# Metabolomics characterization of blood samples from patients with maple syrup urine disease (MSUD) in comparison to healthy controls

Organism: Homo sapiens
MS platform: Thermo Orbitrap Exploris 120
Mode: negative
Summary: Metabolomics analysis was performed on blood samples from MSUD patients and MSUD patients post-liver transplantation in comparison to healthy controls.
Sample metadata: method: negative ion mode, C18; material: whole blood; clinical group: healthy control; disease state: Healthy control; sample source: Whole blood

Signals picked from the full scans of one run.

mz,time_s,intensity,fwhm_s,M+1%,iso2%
625.7188,108,4.6e4,2,-,-
104.0208,108,6.2e5,2,-,-
213.0226,108,2.5e5,2,-,-
297.1344,108,1.4e5,4,-,-
143.9251,108,1.1e5,24,-,-
213.1132,108,9.5e4,2,-,-
269.0126,108,7.5e4,2,-,-
401.2182,108,6.9e4,3,-,-
220.9680,108,5.1e4,2,-,-
383.2075,108,5.0e4,5,-,-
259.0282,108,4.8e4,3,-,-
129.0921,108,4.7e4,5,-,-
78.9189,108,7.4e5,15,-,-
352.0860,108,1.5e5,2,19,-
230.9389,108,1.1e5,21,-,-
201.9516,108,9.5e4,11,-,-
311.6659,108,5.8e4,3,-,-
213.0409,108,5.4e4,1,-,-
218.9862,108,4.9e4,2,-,-
141.0921,108,4.9e4,4,-,-
173.1183,109,1.7e5,3,-,-
539.2501,109,8.6e4,2,31,-
136.0265,109,7.9e4,105,-,-
257.0126,109,5.3e4,2,-,-
329.1971,109,4.7e4,4,-,-
128.9497,109,3.3e5,4,-,-
202.0906,109,1.8e5,1,-,-
263.6282,109,1.2e5,2,54,-
182.9886,109,9.8e4,6,-,-
601.3233,109,5.7e4,2,-,-
369.2282,109,4.9e4,9,-,-
417.2131,109,4.8e4,3,-,-
257.1759,109,3.6e5,2,19,-
443.1560,109,1.2e5,2,-,-
138.0197,109,8.5e4,4,-,-
288.6196,109,5.9e4,2,-,-
231.0333,109,4.7e4,2,-,-
115.9207,109,5.4e5,5,-,-
199.1340,109,4.2e5,2,13,-
136.0404,109,1.6e5,3,-,-
227.1289,109,1.3e5,12,-,-
227.0384,109,1.2e5,2,-,-
357.1556,109,5.4e4,4,-,-
528.2639,109,4.5e4,2,-,-
329.2335,110,1.8e5,5,19,-
287.2229,110,1.6e5,2,-,-
165.0409,110,1.2e5,2,-,-
174.0242,110,8.7e4,29,-,-
163.0764,110,5.8e4,2,-,-
287.1865,110,5.5e4,9,-,-
117.0206,110,5.1e4,3,-,-
104.0208,110,7.0e5,2,-,-
331.1764,110,2.4e5,2,29,-
236.0962,110,6.9e4,2,-,-
222.0771,110,5.8e4,3,-,-
258.1169,110,4.4e4,5,-,-
229.0540,110,5.0e5,2,12,-
185.1183,110,3.6e5,2,12,-
198.8644,110,2.8e5,5,-,-
165.0921,110,2.3e5,3,-,-
169.0870,110,1.9e5,4,-,-
316.9789,110,1.0e5,15,-,-
283.1551,110,6.1e4,9,-,-
194.9870,110,5.6e4,3,-,-
220.0486,110,4.6e4,2,-,-
161.9136,111,4.4e5,5,-,-
215.1652,111,2.6e5,2,-,-
327.2178,111,1.5e5,8,-,-
512.2688,111,1.2e5,2,42,-
209.1547,111,7.6e4,2,-,-
924.9771,111,4.4e4,2,-,-
255.6307,111,4.0e5,2,53,-
280.6221,111,3.4e5,2,38,-
246.9052,111,1.2e5,2,-,-
562.2518,111,5.3e4,1,-,-
128.9498,111,3.6e5,2,-,-
253.1446,111,1.5e5,3,-,-
268.9830,111,1.5e5,2,-,-
244.9081,111,1.1e5,2,-,-
343.2126,111,1.1e5,3,-,-
206.9408,111,1.0e5,9,-,-
312.9729,111,9.7e4,2,-,-
223.0284,111,5.9e4,2,-,-
227.0566,111,5.8e4,3,-,-
564.2585,111,5.4e4,2,-,-
367.2126,111,1.9e5,4,30,-
220.9414,111,1.5e5,2,-,-
448.3069,111,5.3e4,2,-,-
269.1395,111,4.8e4,9,-,-
367.1584,112,5.1e5,2,22,-
222.9385,112,6.4e4,2,-,-
214.8593,112,6.1e4,15,-,-
333.2073,112,1.4e5,2,-,-
287.1501,112,1.1e5,2,-,-
343.1299,112,6.7e4,3,-,-
161.9136,112,6.0e5,2,-,-
381.1555,112,4.1e5,3,22,-
102.9320,112,3.0e5,11,-,-
271.1915,112,2.5e5,2,-,-
271.1089,112,1.4e5,2,-,-
493.1536,112,1.3e5,2,38,-
253.0830,112,1.1e5,2,-,-
209.1183,112,1.0e5,9,-,-
175.0206,112,8.9e4,18,-,-
265.1445,112,7.1e4,5,-,-
206.9466,112,6.5e4,5,-,-
421.2232,112,6.3e4,2,-,-
264.8909,112,6.0e4,2,-,-
155.1078,112,5.4e4,5,-,-
267.1238,112,5.3e5,2,13,-
187.1340,112,3.3e5,3,12,-
99.9258,112,1.4e5,7,-,-
397.2054,112,7.9e4,1,-,-
266.8887,112,6.5e4,3,-,-
271.1551,112,5.2e4,10,-,-
120.0316,113,3.3e5,16,-,-
239.0673,113,1.4e5,2,-,-
339.1448,113,7.1e4,3,-,-
165.0557,113,6.4e4,2,-,-
152.0353,113,4.5e4,4,-,-
143.1078,113,1.3e5,4,-,-
283.1915,113,1.1e5,5,-,-
270.2075,113,8.3e4,1,-,-
306.0451,113,4.7e4,6,-,-
318.9798,113,4.1e5,2,-,-
159.1179,113,2.9e5,3,-,-
234.0643,113,1.9e5,3,22,-
277.0501,113,1.1e5,12,-,-
203.1077,113,1.1e5,1,-,-
251.0959,113,9.5e4,2,-,-
469.1360,113,9.3e4,4,-,-
367.1914,113,4.9e4,2,-,-
79.0176,113,4.7e4,5,-,-
362.9696,114,3.7e5,2,-,-
144.9234,114,2.2e5,16,-,-
262.0381,114,1.7e5,16,-,-
191.1077,114,5.8e4,3,-,-
388.9093,114,5.3e4,14,-,-
293.1759,114,6.9e5,2,18,-
369.1741,114,3.4e5,3,16,-
201.1496,114,1.0e5,5,-,-
221.1547,114,6.3e4,1,-,-
114.9363,114,6.0e4,11,-,-
163.0395,114,4.5e4,16,-,-
167.1078,114,2.4e5,3,-,-
261.0417,114,1.0e5,16,-,-
134.8946,114,5.6e5,2,-,-
263.0344,114,1.2e5,16,-,-
309.1708,114,7.1e4,2,-,-
541.9452,114,6.8e4,10,-,-
464.3018,114,6.3e4,2,-,-
206.9467,114,5.3e4,6,-,-
191.0347,114,4.4e4,2,-,-
483.1518,115,4.9e5,3,22,12
232.0467,115,1.2e5,19,-,-
242.0701,115,1.1e5,2,-,-
394.9758,115,9.2e4,2,-,-
260.8607,115,8.7e4,13,-,-
202.8631,115,7.6e4,14,-,-
270.8620,115,7.1e4,12,-,-
269.1759,115,5.0e4,11,-,-
164.0717,115,2.1e5,3,-,-
505.1337,115,5.6e4,5,-,-
350.9400,115,5.5e4,8,-,-
299.1865,115,4.9e4,4,-,-
341.1969,115,4.6e4,11,-,-
216.8538,115,5.3e5,15,-,-
417.1556,115,1.9e5,4,28,-
307.1890,115,1.9e5,2,-,-
351.2177,115,1.7e5,9,-,-
680.0356,115,1.4e5,2,-,-
541.2048,115,1.3e5,3,-,-
478.1985,115,1.0e5,2,-,-
385.1324,115,9.6e4,2,-,-
610.3365,115,9.0e4,2,-,-
495.1517,115,8.4e4,3,-,-
673.1866,115,6.3e4,5,-,-
402.1458,115,6.1e4,3,-,-
323.1631,115,5.4e4,1,-,-
404.1226,115,4.9e4,2,-,-
237.1496,115,4.5e4,5,-,-
227.1653,115,2.0e5,6,-,-
213.1496,115,1.9e5,10,-,-
284.2232,115,1.4e5,2,-,-
247.0722,115,1.3e5,3,-,-
477.1768,115,9.3e4,4,-,-
173.9548,116,5.6e5,18,-,-
368.9766,116,4.5e5,2,-,-
239.1289,116,2.7e5,3,-,-
175.9512,116,2.4e5,17,-,-
232.8676,116,1.8e5,12,-,-
172.9567,116,1.2e5,16,-,-
193.1234,116,9.6e4,6,-,-
383.0805,116,8.9e4,1,-,-
463.0887,116,6.3e4,3,-,-
232.8736,116,4.8e4,11,-,-
179.0713,116,4.7e4,2,-,-
329.2141,116,4.3e4,2,-,-
311.1480,116,4.9e5,2,15,-
287.1265,116,4.6e5,2,-,-
